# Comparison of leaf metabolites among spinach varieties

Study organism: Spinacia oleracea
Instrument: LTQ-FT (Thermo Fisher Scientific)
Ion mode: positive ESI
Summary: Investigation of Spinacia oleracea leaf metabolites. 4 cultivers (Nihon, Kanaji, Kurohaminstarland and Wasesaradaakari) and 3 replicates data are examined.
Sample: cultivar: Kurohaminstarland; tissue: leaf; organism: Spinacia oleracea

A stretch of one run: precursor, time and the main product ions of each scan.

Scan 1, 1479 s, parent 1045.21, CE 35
523.24 (19), 621.62 (63), 720.09 (51), 865.43 (100), 870.82 (20), 1001.25 (29), 1012.36 (34)

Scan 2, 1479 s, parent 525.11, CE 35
347.11 (46), 348.18 (50), 349.14 (100)

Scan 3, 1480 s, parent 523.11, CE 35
347.14 (100)

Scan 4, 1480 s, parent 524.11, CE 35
347.09 (45), 348.07 (100)

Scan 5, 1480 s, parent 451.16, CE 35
133.33 (53), 136.18 (9), 191.22 (38), 209.02 (100), 229.22 (22), 289.28 (10), 395.95 (11), 432.40 (10), 433.05 (34), 440.00 (23)

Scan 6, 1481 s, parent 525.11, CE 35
347.08 (50), 348.06 (44), 349.09 (100)

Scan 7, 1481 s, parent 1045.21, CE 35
837.23 (26), 916.27 (29), 1020.19 (100)

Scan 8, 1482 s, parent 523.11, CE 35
347.10 (100)

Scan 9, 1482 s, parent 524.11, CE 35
347.19 (52), 348.10 (100)

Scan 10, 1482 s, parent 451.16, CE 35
133.16 (36), 191.29 (81), 208.98 (100), 229.12 (52), 269.10 (23), 402.01 (32), 405.85 (21), 407.02 (25), 437.79 (52), 442.29 (25)

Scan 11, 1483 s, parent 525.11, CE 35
347.16 (48), 348.15 (40), 349.12 (100)

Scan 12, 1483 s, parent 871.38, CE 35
545.16 (26), 649.05 (32), 673.16 (22), 695.31 (41), 709.31 (60), 735.39 (43), 803.19 (56), 810.79 (45), 853.01 (100), 855.31 (45)

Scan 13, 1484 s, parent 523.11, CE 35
347.11 (100)

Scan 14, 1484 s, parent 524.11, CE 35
347.07 (40), 348.05 (100)

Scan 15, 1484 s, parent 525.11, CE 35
347.13 (57), 348.15 (59), 349.11 (100)

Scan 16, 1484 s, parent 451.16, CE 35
209.10 (48), 229.07 (100), 362.43 (40), 389.43 (82), 398.60 (51), 403.22 (36), 407.30 (38), 425.11 (85), 433.22 (65), 441.63 (62)

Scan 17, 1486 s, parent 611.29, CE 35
195.27 (13), 367.35 (12), 397.24 (37), 398.26 (68), 399.20 (82), 438.28 (10), 448.23 (18), 449.22 (61), 450.15 (100), 579.36 (29)

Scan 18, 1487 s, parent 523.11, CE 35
347.06 (100)

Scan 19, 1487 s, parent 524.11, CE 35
347.18 (56), 348.10 (100)

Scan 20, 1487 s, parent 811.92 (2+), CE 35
666.57 (13), 680.11 (22), 680.76 (40), 681.41 (14), 723.47 (16), 736.43 (16), 737.22 (100), 737.96 (25), 788.96 (27), 1166.49 (18)

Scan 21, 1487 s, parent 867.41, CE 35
480.28 (16), 529.20 (27), 603.64 (15), 687.42 (14), 705.23 (36), 736.44 (26), 781.29 (38), 790.89 (19), 823.43 (70), 827.32 (100)

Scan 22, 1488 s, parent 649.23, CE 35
191.30 (59), 249.26 (69), 260.96 (41), 419.10 (60), 436.99 (80), 455.22 (77), 473.09 (100), 487.17 (50), 556.77 (40), 631.14 (87)

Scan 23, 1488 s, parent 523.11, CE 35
347.07 (100)

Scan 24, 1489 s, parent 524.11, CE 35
347.09 (68), 348.06 (100)

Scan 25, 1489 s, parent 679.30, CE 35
401.18 (5), 464.11 (21), 490.12 (15), 508.12 (7), 522.11 (34), 611.18 (5), 629.26 (12), 643.12 (6), 647.15 (100), 661.12 (4)

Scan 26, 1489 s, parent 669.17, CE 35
328.04 (3), 331.12 (2), 345.17 (2), 346.19 (3), 361.14 (100), 537.09 (50), 651.16 (1)

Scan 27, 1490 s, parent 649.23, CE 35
249.06 (44), 437.31 (53), 455.10 (54), 587.57 (55), 592.02 (64), 592.67 (37), 605.30 (96), 616.69 (100), 623.91 (56), 633.70 (63)

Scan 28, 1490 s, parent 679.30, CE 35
401.23 (6), 464.25 (20), 490.21 (16), 508.05 (10), 522.15 (34), 603.15 (5), 611.26 (7), 629.13 (16), 643.17 (8), 647.10 (100)

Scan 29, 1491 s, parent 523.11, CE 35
347.07 (100)

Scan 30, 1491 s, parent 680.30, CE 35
464.24 (6), 465.29 (13), 491.13 (12), 509.05 (7), 522.23 (8), 523.12 (23), 612.27 (7), 630.15 (13), 644.24 (8), 648.08 (100)

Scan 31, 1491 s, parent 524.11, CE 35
347.14 (47), 348.13 (100)

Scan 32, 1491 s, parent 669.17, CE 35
328.24 (3), 331.26 (2), 345.14 (2), 346.12 (2), 361.20 (100), 489.11 (2), 537.05 (46), 640.65 (1), 645.26 (2), 651.36 (1)

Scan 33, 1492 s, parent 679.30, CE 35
401.17 (5), 464.29 (16), 490.19 (16), 508.08 (8), 522.18 (31), 603.18 (5), 611.11 (6), 629.19 (14), 643.28 (6), 647.19 (100)

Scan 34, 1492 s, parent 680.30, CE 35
465.24 (14), 491.14 (14), 509.00 (9), 522.08 (9), 523.09 (31), 612.32 (6), 630.33 (13), 644.07 (9), 647.60 (16), 648.21 (100)

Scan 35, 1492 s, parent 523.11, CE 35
347.07 (100)

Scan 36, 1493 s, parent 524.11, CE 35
347.07 (38), 348.08 (100)

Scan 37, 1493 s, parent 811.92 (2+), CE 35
680.18 (29), 680.93 (57), 723.18 (20), 736.76 (53), 737.50 (100), 788.80 (22), 789.46 (9), 794.19 (14), 1165.49 (14), 1166.55 (17)

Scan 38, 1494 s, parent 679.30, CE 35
401.19 (5), 464.24 (18), 490.18 (17), 507.97 (9), 522.13 (32), 603.26 (5), 611.20 (6), 629.20 (15), 643.17 (7), 647.23 (100)

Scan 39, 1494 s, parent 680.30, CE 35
465.25 (11), 491.10 (13), 509.00 (6), 522.27 (10), 523.22 (25), 612.27 (7), 630.29 (13), 644.06 (6), 647.59 (13), 648.23 (100)

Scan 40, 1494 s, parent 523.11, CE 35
347.07 (100)

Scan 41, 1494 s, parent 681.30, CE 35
465.23 (10), 466.24 (13), 492.18 (12), 523.09 (12), 524.17 (28), 613.15 (9), 631.23 (17), 645.05 (10), 648.70 (27), 649.31 (100)

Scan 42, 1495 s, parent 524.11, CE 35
347.08 (45), 348.09 (100)

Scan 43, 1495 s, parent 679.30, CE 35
401.12 (5), 464.27 (18), 490.07 (17), 508.06 (8), 522.19 (32), 603.11 (4), 611.19 (6), 629.24 (13), 643.13 (7), 647.20 (100)

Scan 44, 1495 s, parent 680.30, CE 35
465.23 (13), 491.22 (14), 509.03 (6), 522.28 (10), 523.12 (26), 612.11 (6), 630.07 (16), 644.21 (7), 647.54 (7), 648.16 (100)

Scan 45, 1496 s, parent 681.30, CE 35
465.20 (8), 466.25 (11), 492.12 (10), 510.03 (7), 523.14 (10), 524.10 (25), 631.21 (14), 645.19 (8), 648.55 (19), 649.20 (100)

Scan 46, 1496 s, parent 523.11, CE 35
347.10 (100)

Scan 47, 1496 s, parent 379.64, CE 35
310.04 (30), 311.08 (100), 312.01 (87), 359.04 (4)

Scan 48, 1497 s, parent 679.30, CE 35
401.22 (5), 464.15 (18), 490.13 (16), 507.96 (8), 522.20 (35), 611.24 (6), 629.09 (14), 643.13 (8), 647.12 (100), 661.21 (4)

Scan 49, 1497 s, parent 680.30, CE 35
465.23 (13), 491.22 (13), 508.97 (7), 522.17 (6), 523.11 (26), 604.21 (6), 612.29 (6), 630.22 (12), 644.21 (6), 648.10 (100)

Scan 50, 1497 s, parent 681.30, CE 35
465.22 (5), 466.20 (9), 492.11 (7), 510.08 (6), 523.14 (8), 524.16 (18), 613.33 (4), 631.24 (10), 645.30 (8), 649.12 (100)

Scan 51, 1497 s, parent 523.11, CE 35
347.10 (100)

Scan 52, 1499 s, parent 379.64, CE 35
309.99 (26), 311.00 (84), 311.97 (100), 359.20 (7)

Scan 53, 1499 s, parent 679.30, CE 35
401.19 (6), 464.28 (19), 490.09 (16), 508.02 (8), 522.06 (32), 603.17 (5), 611.18 (5), 629.13 (13), 643.04 (7), 647.17 (100)

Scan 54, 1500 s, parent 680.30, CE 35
465.18 (16), 491.11 (13), 509.10 (7), 522.28 (9), 523.21 (26), 612.20 (7), 630.09 (16), 644.13 (8), 647.50 (13), 648.22 (100)

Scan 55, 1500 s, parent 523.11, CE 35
347.10 (100), 361.18 (3)

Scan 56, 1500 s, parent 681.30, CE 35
465.21 (6), 466.15 (10), 492.22 (8), 510.04 (5), 523.15 (9), 524.14 (20), 613.17 (7), 631.07 (15), 645.24 (7), 649.13 (100)

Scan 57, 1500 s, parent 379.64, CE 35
309.99 (24), 311.01 (100), 312.01 (96), 359.23 (3)

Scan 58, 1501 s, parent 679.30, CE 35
401.21 (5), 464.24 (18), 490.09 (14), 507.89 (6), 522.11 (31), 603.13 (6), 611.16 (5), 629.11 (13), 643.21 (6), 647.18 (100)

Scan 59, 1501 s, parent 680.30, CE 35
464.09 (7), 465.25 (13), 491.20 (12), 509.01 (7), 522.31 (8), 523.23 (24), 612.15 (7), 630.18 (14), 644.23 (7), 648.10 (100)

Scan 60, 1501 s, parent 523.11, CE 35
347.11 (100), 361.08 (11)

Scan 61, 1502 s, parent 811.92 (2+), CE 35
666.91 (14), 680.15 (22), 680.81 (31), 723.40 (10), 737.13 (100), 737.96 (21), 788.92 (21), 1165.56 (12), 1166.54 (17), 1223.54 (9)

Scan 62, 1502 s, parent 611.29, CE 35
195.23 (12), 367.23 (12), 397.21 (39), 398.23 (69), 399.22 (86), 438.13 (14), 448.17 (17), 449.24 (70), 450.29 (100), 579.26 (53)

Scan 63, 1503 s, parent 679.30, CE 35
401.13 (6), 464.14 (19), 490.17 (15), 507.98 (9), 522.11 (30), 603.14 (5), 611.29 (8), 629.22 (13), 643.11 (8), 647.14 (100)

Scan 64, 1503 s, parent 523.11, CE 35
347.12 (100), 361.07 (34)

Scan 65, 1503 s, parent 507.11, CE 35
331.11 (100)

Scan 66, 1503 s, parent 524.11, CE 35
347.09 (37), 348.10 (100), 361.18 (20), 362.11 (42)

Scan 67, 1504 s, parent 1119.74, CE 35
666.41 (41), 681.27 (58), 855.53 (61), 943.40 (19), 1013.18 (80), 1039.49 (100), 1106.13 (53)

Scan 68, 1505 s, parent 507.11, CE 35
331.07 (100)

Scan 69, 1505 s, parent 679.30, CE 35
401.15 (5), 464.25 (17), 490.13 (15), 508.11 (7), 522.15 (34), 611.25 (6), 629.05 (15), 643.13 (8), 647.19 (100), 661.26 (5)

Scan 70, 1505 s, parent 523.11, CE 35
347.09 (100), 361.13 (86)

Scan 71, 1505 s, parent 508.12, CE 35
331.13 (42), 332.13 (100)

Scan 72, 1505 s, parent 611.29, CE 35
195.15 (13), 366.21 (11), 367.25 (14), 397.22 (44), 398.25 (58), 399.22 (79), 448.20 (27), 449.20 (83), 450.26 (100), 579.28 (44)

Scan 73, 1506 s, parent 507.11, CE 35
331.10 (100)

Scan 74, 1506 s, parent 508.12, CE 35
331.15 (72), 332.12 (100)

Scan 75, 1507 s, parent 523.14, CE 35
347.07 (89), 361.13 (100)

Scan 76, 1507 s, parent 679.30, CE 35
464.25 (20), 490.07 (15), 508.12 (9), 522.12 (33), 611.12 (5), 619.06 (5), 629.08 (13), 643.15 (5), 647.14 (100), 661.07 (7)

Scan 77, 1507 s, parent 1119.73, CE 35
625.20 (62), 637.47 (50), 759.25 (20), 871.51 (55), 925.56 (39), 990.18 (39), 1005.20 (42), 1071.22 (21), 1073.13 (100), 1101.54 (41)

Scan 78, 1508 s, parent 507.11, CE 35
331.08 (100)

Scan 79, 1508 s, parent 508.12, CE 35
331.06 (60), 332.08 (100)

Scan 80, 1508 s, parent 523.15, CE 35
347.08 (100), 361.10 (93)

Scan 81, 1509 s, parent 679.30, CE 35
464.16 (21), 490.10 (17), 507.99 (7), 522.07 (35), 611.23 (8), 619.13 (9), 629.00 (9), 643.11 (7), 647.14 (100), 661.19 (9)

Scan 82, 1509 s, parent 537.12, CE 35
361.09 (100)

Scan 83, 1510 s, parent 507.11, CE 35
331.07 (100)

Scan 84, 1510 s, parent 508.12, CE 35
331.10 (37), 332.09 (100)

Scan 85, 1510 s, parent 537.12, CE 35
361.06 (100)

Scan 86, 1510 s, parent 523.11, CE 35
347.09 (100), 361.12 (40)

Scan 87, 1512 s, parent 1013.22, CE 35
370.51 (52), 430.40 (96), 609.38 (42), 823.95 (19), 829.93 (77), 833.35 (81), 861.93 (97), 875.61 (49), 931.26 (100), 969.05 (39)

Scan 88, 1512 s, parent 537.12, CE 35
361.11 (100)

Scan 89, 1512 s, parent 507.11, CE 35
331.07 (100)

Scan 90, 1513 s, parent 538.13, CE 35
361.19 (51), 362.12 (100)

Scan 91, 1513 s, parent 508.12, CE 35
331.09 (37), 332.07 (100)

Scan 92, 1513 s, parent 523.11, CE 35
347.12 (100), 361.06 (12)

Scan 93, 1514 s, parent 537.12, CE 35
361.09 (100)

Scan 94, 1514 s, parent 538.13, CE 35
361.14 (62), 362.14 (100)

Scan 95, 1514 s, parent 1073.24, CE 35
669.51 (54), 775.62 (46), 903.40 (100)

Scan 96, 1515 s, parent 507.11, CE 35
331.07 (100)

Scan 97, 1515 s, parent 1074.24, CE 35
324.07 (70), 625.33 (21), 1038.10 (100)

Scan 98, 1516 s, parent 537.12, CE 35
361.18 (100)

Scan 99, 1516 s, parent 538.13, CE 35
361.16 (60), 362.12 (100)

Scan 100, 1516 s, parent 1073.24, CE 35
340.93 (14), 650.13 (44), 967.54 (100), 1054.61 (25)

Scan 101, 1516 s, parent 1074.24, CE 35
574.20 (21), 604.87 (33), 627.73 (48), 718.15 (10), 786.33 (100), 853.60 (100), 912.56 (93)

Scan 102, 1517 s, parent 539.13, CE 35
361.15 (44), 362.17 (60), 363.14 (100)

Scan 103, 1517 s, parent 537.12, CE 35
361.10 (100)

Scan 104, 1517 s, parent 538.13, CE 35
361.12 (46), 362.11 (100)

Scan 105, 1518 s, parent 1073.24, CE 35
711.34 (29), 731.57 (62), 1027.66 (100), 1037.61 (31), 1045.21 (38)

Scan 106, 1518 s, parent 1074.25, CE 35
765.79 (44), 897.12 (9), 1022.71 (100), 1056.65 (56)

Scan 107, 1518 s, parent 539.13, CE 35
361.14 (58), 362.13 (100), 363.11 (77)

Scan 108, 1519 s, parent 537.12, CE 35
361.08 (100)

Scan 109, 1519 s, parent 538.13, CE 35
361.14 (100), 362.15 (93)

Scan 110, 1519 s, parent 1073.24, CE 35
535.35 (20), 677.25 (66), 974.02 (100), 1029.25 (67), 1047.05 (99)

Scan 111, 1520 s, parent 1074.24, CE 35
323.02 (19), 481.83 (4), 554.38 (24), 772.34 (11), 932.66 (26), 957.14 (4), 1005.27 (100)

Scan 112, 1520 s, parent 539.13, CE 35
361.07 (47), 362.08 (100), 363.08 (56)

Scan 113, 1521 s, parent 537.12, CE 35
361.09 (100)

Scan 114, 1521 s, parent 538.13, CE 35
361.16 (80), 362.13 (100)

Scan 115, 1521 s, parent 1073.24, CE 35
677.36 (100)

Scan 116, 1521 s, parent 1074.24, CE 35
452.29 (33), 912.47 (30), 984.47 (100), 1055.88 (79)

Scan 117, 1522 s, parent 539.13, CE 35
361.12 (44), 362.14 (51), 363.13 (100)

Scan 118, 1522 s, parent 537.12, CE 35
361.12 (100)
